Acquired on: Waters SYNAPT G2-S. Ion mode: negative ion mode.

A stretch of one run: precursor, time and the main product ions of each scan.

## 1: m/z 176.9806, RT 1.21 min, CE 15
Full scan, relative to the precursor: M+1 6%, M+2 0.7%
89.0028	4265
132.9308	10000
135.9141	4985
163.0392	3738

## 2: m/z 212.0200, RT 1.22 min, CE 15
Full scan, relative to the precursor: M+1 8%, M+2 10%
92.0499	1289
96.9611	1083
134.0586	2732
135.0444	2527
136.0641	980
150.0512	2010
168.9823	1495
171.0000	10000
172.0081	1237
196.0070	1855

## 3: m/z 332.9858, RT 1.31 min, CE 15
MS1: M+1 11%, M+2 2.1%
67.0189	1149
89.0010	2627
96.9614	223
107.0134	464
111.0088	1937
132.9912	7197
133.9971	765
176.9807	10000
177.9820	870
194.9923	290

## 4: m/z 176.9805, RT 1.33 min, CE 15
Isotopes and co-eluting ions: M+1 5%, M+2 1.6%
62.0924	9307
67.0198	4849
80.9321	5757
111.0091	4849
126.8748	4546
136.9239	5454
148.9781	10000
153.9482	5757
160.1512	4546
173.0077	8184

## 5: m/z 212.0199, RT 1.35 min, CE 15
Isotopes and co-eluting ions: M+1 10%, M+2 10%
94.0023	6953
132.0448	4883
134.0610	10000
140.0716	4097
153.0595	3257
171.0030	4187
173.0934	4626

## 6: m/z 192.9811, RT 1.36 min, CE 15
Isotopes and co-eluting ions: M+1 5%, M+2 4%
59.0531	2317
69.0357	2317
79.9585	2073
87.0100	1830
96.9629	3171
105.0175	2317
148.9664	4390
179.0017	1830
192.9795	10000

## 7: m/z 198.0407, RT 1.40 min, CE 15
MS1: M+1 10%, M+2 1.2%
121.0295	3015
198.0395	10000

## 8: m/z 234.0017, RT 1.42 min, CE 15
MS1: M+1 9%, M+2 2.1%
105.0222	9077
109.0296	3948
123.0328	6577
123.0419	5132
124.0399	6055
131.0339	6313
136.0401	10000
152.0674	3962
153.0731	7764
216.8597	3684

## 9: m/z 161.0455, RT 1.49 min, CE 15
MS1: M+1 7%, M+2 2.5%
143.8915	8999
144.8953	10000
146.0261	8999
161.0477	7500

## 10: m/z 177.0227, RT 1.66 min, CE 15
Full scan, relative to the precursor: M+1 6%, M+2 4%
67.0182	2881
74.0012	4185
86.9909	4243
93.1205	2727
99.9980	3335
110.0340	5303
122.0220	10000
150.0576	2881
171.9144	2727
177.0214	7124

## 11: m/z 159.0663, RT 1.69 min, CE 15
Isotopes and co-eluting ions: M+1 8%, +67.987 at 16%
77.9671	10000
85.0662	8066
159.0637	3569
159.0685	9653

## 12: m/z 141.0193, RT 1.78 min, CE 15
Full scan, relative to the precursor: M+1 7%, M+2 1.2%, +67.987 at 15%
141.0564	10000

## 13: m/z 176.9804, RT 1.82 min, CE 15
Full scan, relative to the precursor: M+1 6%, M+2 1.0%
89.0274	3452
95.1056	2822
107.0102	2380
108.0548	4048
117.8649	3809
118.0307	7261
124.0225	4404
132.9931	2262
146.0260	10000
147.0310	1786

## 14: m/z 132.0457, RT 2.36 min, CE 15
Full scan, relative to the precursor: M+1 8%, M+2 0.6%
91.0646	2869
132.0437	10000

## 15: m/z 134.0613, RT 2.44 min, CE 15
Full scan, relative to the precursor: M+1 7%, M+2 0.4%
77.0389	10000
92.0267	5810

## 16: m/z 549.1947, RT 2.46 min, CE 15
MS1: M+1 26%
119.0489	2610
163.0768	3760
211.9993	4775
216.0870	2634
222.1250	10000
223.1093	5454
240.1352	2654
251.0134	2388
297.1542	3228
518.2227	4839

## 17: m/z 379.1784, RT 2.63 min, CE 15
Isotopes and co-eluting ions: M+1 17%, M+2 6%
96.9600	221
333.1380	66
361.1679	600
362.1704	140
379.1786	10000

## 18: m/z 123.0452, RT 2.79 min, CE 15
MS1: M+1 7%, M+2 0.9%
96.4070	10000

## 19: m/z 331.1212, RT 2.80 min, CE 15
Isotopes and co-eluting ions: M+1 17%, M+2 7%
96.9596	367
175.1133	118
177.1295	102
181.0173	109
252.9352	84
301.0742	941
302.0800	387
303.0680	85
303.0753	213
331.1210	10000

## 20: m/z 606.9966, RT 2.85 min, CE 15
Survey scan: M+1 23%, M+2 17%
79.9569	325
107.0499	1239
187.0065	10000
188.0100	955
189.0028	344
397.0018	2147
398.0012	248
398.0098	261
398.9968	238

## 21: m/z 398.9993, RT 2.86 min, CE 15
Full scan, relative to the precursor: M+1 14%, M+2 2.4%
79.9581	695
80.9659	351
81.9527	242
107.0503	7065
108.0538	1914
187.0065	10000
188.0100	5864
189.0026	4612
189.0112	915
190.0062	482

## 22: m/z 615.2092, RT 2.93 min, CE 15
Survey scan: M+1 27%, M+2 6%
79.9586	213
107.0500	920
187.0066	10000
188.0120	599
189.0025	289
377.0807	879
404.0395	206
420.0030	253

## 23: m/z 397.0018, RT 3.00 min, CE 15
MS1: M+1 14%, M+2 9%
71.0141	505
72.9910	457
85.0310	603
107.0509	3760
113.0249	474
153.0923	465
163.1116	684
187.0075	10000
188.0100	1282
220.0683	412

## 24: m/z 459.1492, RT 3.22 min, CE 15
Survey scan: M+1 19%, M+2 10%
134.0646	1797
150.0648	1888
174.9544	2949
205.1239	2119
265.1457	1981
285.1127	10000
363.0659	1981
393.1831	1888
394.0824	2423
401.1864	2534

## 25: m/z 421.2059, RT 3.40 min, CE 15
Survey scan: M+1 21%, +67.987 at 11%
113.0246	592
116.0512	327
187.0631	424
187.0756	477
219.0637	495
245.1734	527
245.1784	363
363.1694	413
392.7534	477
421.2065	10000

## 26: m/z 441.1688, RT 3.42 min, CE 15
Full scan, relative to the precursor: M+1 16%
153.0919	8135
158.0656	7319
205.1208	6304
207.1513	6304
263.1283	7627
286.0923	4778
342.1805	5488
364.2115	10000
373.0739	8643
397.1479	7627

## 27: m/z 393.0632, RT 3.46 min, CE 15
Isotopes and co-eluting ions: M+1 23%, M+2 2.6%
123.0449	820
149.0622	450
161.0613	970
205.0496	1521
206.0558	547
269.1148	504
313.1067	10000
314.1095	2571
315.1154	531
393.0624	3708

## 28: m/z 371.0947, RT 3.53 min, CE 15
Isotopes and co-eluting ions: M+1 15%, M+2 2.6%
59.0140	4417
95.0113	3684
127.0740	3313
135.0473	6543
155.1050	3743
180.0414	3130
191.0708	4541
290.1361	10000
292.1548	3987
326.0972	3743

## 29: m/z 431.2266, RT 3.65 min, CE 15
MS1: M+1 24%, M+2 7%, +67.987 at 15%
73.0299	1172
113.0240	1954
193.1598	690
239.1602	1003
255.1572	729
257.1749	860
387.1989	7173
388.1988	1681
418.9050	717
431.2260	10000

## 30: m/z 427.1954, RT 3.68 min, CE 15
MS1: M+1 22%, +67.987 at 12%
202.1630	1027
207.0661	828
253.1429	1256
255.1570	968
293.1706	1774
345.1580	828
349.0894	1260
351.2186	2030
409.1802	898
427.1962	10000

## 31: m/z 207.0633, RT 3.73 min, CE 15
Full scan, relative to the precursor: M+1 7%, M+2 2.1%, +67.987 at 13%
125.8549	3135
126.9970	7930
161.0549	6416
161.0596	10000
162.0628	4612
173.8931	4795
198.1780	2952
200.9886	2952

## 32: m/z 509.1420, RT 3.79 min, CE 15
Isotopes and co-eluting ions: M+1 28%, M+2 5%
163.0053	6455
181.0175	5571
219.0607	6455
239.1484	8228
287.0573	6328
334.0213	5190
334.1634	6455
364.6583	5698
365.1083	6455
445.1925	10000

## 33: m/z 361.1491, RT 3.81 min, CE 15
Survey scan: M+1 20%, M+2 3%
166.0331	10000
184.1057	3416
187.1339	2749
218.1166	3501
218.1319	5835
231.9613	2666
252.0910	3250
253.0987	2832
270.8268	3750
274.1754	3999

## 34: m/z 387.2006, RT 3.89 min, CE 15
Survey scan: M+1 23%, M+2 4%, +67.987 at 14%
97.9633	4519
106.9824	2798
116.9307	2798
187.0020	3083
203.0715	2668
210.0474	2869
245.0939	3875
341.0678	4233
345.1509	3979
387.1985	10000

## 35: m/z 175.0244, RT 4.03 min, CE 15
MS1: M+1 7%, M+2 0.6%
84.1636	10000

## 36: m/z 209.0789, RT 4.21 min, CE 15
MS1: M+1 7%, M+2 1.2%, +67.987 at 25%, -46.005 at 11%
79.9576	6748
102.9524	6499
132.0423	10000
159.0412	6250
209.0774	7500

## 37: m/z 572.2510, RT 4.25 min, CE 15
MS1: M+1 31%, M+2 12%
72.9934	135
96.9597	1488
148.1378	117
209.0786	397
254.0804	98
301.0681	202
316.0839	98
316.0929	109
529.1246	109
572.2511	10000

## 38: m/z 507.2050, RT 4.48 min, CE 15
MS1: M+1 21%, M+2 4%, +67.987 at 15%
85.0297	8296
117.0199	6816
134.0620	10000
191.9024	5908
243.0037	5454
258.0065	6211
281.1112	6816
298.1337	5454
334.1302	6362
374.0536	6816

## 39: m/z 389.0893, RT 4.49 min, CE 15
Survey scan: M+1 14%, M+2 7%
101.0232	3354
124.0067	3477
165.0180	3538
166.0296	2927
169.1218	10000
170.1258	2927
181.0458	4146
195.0649	4084
214.1177	3538
214.1564	2866

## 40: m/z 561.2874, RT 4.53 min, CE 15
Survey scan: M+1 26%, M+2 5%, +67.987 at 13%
127.0512	1676
128.0354	275
140.1071	241
145.0615	2076
207.1499	1439
225.1600	391
251.1391	924
269.1496	10000
270.1526	1432
561.2865	1354

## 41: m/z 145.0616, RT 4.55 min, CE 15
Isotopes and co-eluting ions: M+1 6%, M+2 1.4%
102.0566	10000

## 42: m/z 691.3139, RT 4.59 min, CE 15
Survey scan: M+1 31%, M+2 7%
345.1538	10000
346.1573	1538
347.1592	203

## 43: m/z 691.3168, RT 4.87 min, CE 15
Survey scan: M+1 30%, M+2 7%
113.0245	218
345.1553	10000
346.1590	1646
347.1600	236

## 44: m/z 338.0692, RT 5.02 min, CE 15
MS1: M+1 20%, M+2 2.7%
146.0378	230
159.0441	1236
160.0461	230
161.0594	263
187.0413	640
216.0976	237
216.1025	367
258.1130	10000
259.1168	2092
338.0681	304

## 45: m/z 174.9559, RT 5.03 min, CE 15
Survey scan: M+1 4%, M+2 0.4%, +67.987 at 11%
135.0813	9116
174.9546	10000

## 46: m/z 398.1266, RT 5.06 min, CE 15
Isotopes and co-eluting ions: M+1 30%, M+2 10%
148.0530	1153
161.0605	492
217.0877	645
218.0880	533
234.1133	396
318.1697	10000
319.1700	824
319.1781	578
320.1766	401
398.1271	4370

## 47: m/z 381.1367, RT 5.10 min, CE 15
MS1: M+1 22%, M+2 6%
108.0456	1371
159.0688	1600
185.0256	1943
188.0619	1714
193.0853	1886
246.0905	2457
247.0482	1658
247.0968	1543
309.1661	2057
381.1354	10000

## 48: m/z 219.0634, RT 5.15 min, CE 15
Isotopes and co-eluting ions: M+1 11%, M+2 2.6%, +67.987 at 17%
96.0408	5405
121.0284	4055
151.1286	2703
173.0588	10000
174.9100	3242
175.0696	2028
187.0139	2028
202.1951	2837

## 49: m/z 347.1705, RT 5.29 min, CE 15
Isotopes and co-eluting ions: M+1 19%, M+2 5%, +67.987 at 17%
113.0239	1259
193.1237	1182
199.0394	1182
205.1250	909
216.8469	2318
233.9202	1136
266.1087	1000
268.0711	1182
302.0352	1455
347.1700	10000

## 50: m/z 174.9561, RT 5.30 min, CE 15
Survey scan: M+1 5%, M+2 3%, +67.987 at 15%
102.9733	10000

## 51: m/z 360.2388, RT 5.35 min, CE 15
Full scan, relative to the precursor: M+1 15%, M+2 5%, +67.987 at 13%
74.0247	3481
113.0258	2952
130.9445	2346
147.9147	1968
186.1230	2119
246.2389	2649
283.1055	2649
300.1604	2800
325.1998	2573
360.2351	10000

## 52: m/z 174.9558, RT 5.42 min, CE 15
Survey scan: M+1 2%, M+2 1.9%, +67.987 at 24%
160.6619	10000

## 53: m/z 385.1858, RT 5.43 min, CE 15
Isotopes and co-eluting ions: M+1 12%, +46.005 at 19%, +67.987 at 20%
153.0949	2240
175.0260	1985
191.1096	1934
209.1204	2189
209.1515	2462
211.1302	3411
213.1477	2494
225.8678	5396
243.8807	1884
385.1807	10000

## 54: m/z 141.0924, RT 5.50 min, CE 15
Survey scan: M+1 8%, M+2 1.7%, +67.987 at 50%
72.5126	10000

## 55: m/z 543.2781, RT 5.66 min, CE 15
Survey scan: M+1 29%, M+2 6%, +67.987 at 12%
113.0253	231
319.0957	782
320.0971	2527
425.2504	236
461.1310	241
461.1431	320
496.1282	313
497.1352	555
525.2620	201
543.2784	10000

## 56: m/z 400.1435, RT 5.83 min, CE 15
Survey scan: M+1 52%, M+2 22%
113.0260	4087
137.0170	3425
141.0889	2191
181.1245	3032
219.1030	10000
296.1010	2064
320.1819	5098
320.1912	1937
335.0978	1980
400.1478	5156

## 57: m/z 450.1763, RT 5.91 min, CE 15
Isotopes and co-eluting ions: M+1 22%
113.0248	1786
135.0445	514
157.9708	649
206.0019	505
276.1596	10000
277.1619	2236
383.1709	543
388.4420	550
403.0170	640
404.0151	652

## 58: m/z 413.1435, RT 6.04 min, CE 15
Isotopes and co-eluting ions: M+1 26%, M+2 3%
79.9584	1301
96.9603	10000
113.0249	1841
219.1041	1190
220.1443	1190
237.1472	2038
239.1244	1710
314.1758	1059
349.1573	1078
395.2125	1139

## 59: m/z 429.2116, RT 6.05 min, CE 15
113.0242	3857
146.0990	3232
185.1189	5425
200.0688	3220
245.1668	10000
271.1821	5928
325.1537	3691
341.1883	4355
363.1844	3372
429.2143	6826

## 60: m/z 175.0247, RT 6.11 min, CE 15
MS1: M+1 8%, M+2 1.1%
130.9668	10000

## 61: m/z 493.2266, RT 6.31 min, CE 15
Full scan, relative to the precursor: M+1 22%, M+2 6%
113.0247	1857
249.1511	1714
253.1775	1927
259.1421	2047
319.1542	1608
346.1151	2474
352.1174	1689
427.1798	2240
429.2073	2212
493.2242	10000

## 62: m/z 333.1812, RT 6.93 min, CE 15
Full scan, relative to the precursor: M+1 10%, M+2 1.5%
114.0277	2805
137.1002	1683
145.0965	6451
154.1320	2151
157.1239	1905
255.1971	3026
265.0470	2197
293.1875	2151
333.1791	10000
333.1862	3549

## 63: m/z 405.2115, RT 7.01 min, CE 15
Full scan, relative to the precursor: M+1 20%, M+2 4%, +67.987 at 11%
85.0287	1203
113.0247	587
123.0819	1054
157.0622	544
203.1396	469
210.0385	587
234.1581	490
369.2380	490
385.9264	576
405.2130	10000

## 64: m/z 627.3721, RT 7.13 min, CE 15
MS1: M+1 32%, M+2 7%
95.0171	199
96.9612	190
158.9972	172
179.1101	217
458.1335	199
562.1174	181
562.3663	190
578.4894	221
609.3599	195
627.3729	10000

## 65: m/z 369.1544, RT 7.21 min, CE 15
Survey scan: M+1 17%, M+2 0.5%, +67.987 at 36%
79.9580	505
96.9600	10000
98.9558	535
113.0233	261
195.1374	485
323.1470	264

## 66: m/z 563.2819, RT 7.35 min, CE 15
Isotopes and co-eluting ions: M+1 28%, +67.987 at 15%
319.2304	2583
388.3205	4485
465.2405	3127
467.2519	2651
496.2759	4683
498.2781	3420
498.2854	10000
499.2898	4893
499.4380	2583
563.2892	2666

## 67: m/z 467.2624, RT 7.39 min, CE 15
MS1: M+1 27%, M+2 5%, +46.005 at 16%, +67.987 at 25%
85.0323	1375
113.0239	1107
165.9918	1262
213.1648	1288
217.0820	1906
289.0919	1185
289.1778	1494
291.1925	1288
293.2094	1545
467.2611	10000

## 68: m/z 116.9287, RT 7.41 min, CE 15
80.9327	1293
83.9312	1497
99.9253	10000
116.9286	4490

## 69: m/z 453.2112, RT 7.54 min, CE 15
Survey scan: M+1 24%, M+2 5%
112.9876	5894
113.0251	8750
161.1300	5537
189.1271	6250
251.1675	6069
277.2141	5181
326.1842	5181
395.2017	5181
396.2112	10000
411.1772	6606

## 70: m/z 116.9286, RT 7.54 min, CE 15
99.9259	10000
100.9261	2091
116.9290	3271

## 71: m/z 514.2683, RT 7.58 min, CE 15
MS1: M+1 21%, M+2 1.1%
74.0236	324
389.3213	492
432.3085	2191
432.3194	704
433.3132	10000
434.1158	345
434.3166	3176
435.3191	870
514.2607	1613
514.2711	5000

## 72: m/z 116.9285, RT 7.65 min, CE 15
70.1113	679
99.4910	905
99.9261	10000
100.2370	1675
116.9267	1357

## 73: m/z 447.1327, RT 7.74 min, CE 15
113.0230	2777
116.9291	3555
235.1724	5110
271.2288	6889
351.1560	3001
370.9303	3221
381.2329	5110
405.2646	3221
408.0335	5000
447.1266	10000

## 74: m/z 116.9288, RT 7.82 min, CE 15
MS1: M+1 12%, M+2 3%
93.8675	649
99.9261	10000
100.9249	1120
100.9291	568
116.9273	693

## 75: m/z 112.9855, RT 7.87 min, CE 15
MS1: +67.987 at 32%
97.9287	2532
97.9340	6074
99.9267	10000
100.1424	3035

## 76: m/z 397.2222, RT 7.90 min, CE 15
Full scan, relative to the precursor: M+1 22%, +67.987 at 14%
96.9588	1199
102.9374	1294
113.0239	1788
236.8146	1086
242.7650	1057
255.9671	1322
305.8023	1146
358.3487	1322
379.2090	1498
397.2196	10000

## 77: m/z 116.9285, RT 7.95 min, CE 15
99.9260	7070
100.9249	1379
101.9241	1293
102.1224	1293
116.9279	10000

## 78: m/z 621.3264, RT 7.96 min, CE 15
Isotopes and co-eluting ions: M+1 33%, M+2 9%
112.9856	10000
220.9294	4075
339.1629	5557
368.7995	6294
384.8576	6294
448.3185	8521
487.3005	4814
522.1464	4814
556.0659	4075
564.1274	4260

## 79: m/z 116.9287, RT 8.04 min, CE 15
61.9258	922
71.8914	1208
99.9262	5679
100.9356	3059
116.9283	10000

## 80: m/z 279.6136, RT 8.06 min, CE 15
96.9608	10000
125.0081	2222
147.9137	2839
183.0089	2098
237.0611	4568
237.1486	4321
245.8345	2346
252.0570	2346

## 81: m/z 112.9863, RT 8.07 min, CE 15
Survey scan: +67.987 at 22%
97.9316	1864
99.9259	10000
99.9312	2451
100.9271	1598

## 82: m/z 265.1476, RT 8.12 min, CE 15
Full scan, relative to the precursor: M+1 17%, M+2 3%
96.9600	10000
181.0523	3325
223.1292	3999
233.1239	2834
265.1449	9834

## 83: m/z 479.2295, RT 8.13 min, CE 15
69.8976	10000
113.0217	6216
156.9198	5269
162.9589	5000
194.9283	5674
252.7973	5137
353.2485	4055
411.2010	4460
475.4487	4189
479.2257	6758

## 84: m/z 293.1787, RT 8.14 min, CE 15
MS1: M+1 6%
96.9581	5171
148.9024	3499
159.8973	2289
183.0131	5024
190.8806	2603
223.0426	2693
232.8252	3289
232.8307	10000
268.8198	3052
293.1758	7446

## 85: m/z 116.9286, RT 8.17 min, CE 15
93.0021	3279
99.9243	10000
99.9276	7451
100.9270	2493
105.8581	1968

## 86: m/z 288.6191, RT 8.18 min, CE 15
64.0307	7324
79.9566	2073
96.9570	5342
96.9620	10000
163.0883	2627
181.1601	3179
226.9870	2073
231.8232	2627
283.3076	3040

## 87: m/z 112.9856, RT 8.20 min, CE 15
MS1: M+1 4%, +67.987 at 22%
97.9315	9287
99.9241	4075
99.9277	10000
100.1355	5518

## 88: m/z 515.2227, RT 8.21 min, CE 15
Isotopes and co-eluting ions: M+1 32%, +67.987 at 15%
74.0227	10000
238.8353	7023
238.9896	5322
325.1272	7449
325.1765	9575
384.1168	7874
388.9549	5748
448.2368	6598
449.2201	6598
483.1904	5535

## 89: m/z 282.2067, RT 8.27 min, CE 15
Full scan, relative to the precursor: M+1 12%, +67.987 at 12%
96.9596	1218
149.9101	861
198.0321	930
228.0407	1186
253.0522	1699
254.0609	3008
256.0777	930
269.0858	10000
270.0866	3098
270.0962	1337

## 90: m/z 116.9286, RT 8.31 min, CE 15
87.9248	2174
94.0025	1652
96.0503	1710
99.9264	10000
100.9231	1053
100.9266	4128
101.9281	2174
106.9691	1885
116.9286	4783

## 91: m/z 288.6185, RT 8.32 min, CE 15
96.9592	5831
100.9315	4166
155.8731	4946
226.8758	10000
243.1964	5000
269.7883	4166
286.0483	7220

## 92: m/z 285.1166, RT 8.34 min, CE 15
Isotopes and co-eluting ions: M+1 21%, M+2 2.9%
99.9282	2661
148.9995	2559
207.0575	3372
245.0876	1744
252.0520	3257
253.0590	1860
269.0874	5234
271.0812	1744
285.1134	10000

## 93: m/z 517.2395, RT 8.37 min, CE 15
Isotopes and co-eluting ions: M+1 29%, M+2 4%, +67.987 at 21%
271.2072	227
431.2455	215
449.2535	10000
450.2573	3301
451.2602	982
517.2405	1144

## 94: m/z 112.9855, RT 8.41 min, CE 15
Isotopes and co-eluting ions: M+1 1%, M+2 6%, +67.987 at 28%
75.0354	1630
92.9359	1571
99.9251	10000
99.9619	1143

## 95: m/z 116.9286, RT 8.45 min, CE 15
99.9257	10000
101.5118	1179
116.9286	6685

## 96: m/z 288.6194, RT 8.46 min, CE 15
138.9073	8638
160.9622	7729
170.8596	6816
192.0127	10000
199.8490	9092
229.8835	9092
230.8395	6816

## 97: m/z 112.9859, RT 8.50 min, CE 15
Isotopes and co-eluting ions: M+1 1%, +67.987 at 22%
64.0875	2932
73.0377	2388
82.9381	2239
99.9258	10000

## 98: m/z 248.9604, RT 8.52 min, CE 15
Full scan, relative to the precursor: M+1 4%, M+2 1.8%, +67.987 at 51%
62.0207	5557
151.0405	5928
151.1116	6665
197.0820	10000
203.0353	5557

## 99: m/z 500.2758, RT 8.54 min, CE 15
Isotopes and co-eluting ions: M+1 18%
112.9878	5518
140.9641	5864
184.9978	6553
231.8317	10000
247.8193	7588
292.7628	6895
386.0476	9312
397.1128	9653
416.1006	9653

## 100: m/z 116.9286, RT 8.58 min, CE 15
52.0736	1409
55.0361	1057
99.9264	7280
100.9270	1127
112.9526	1197
116.9278	10000
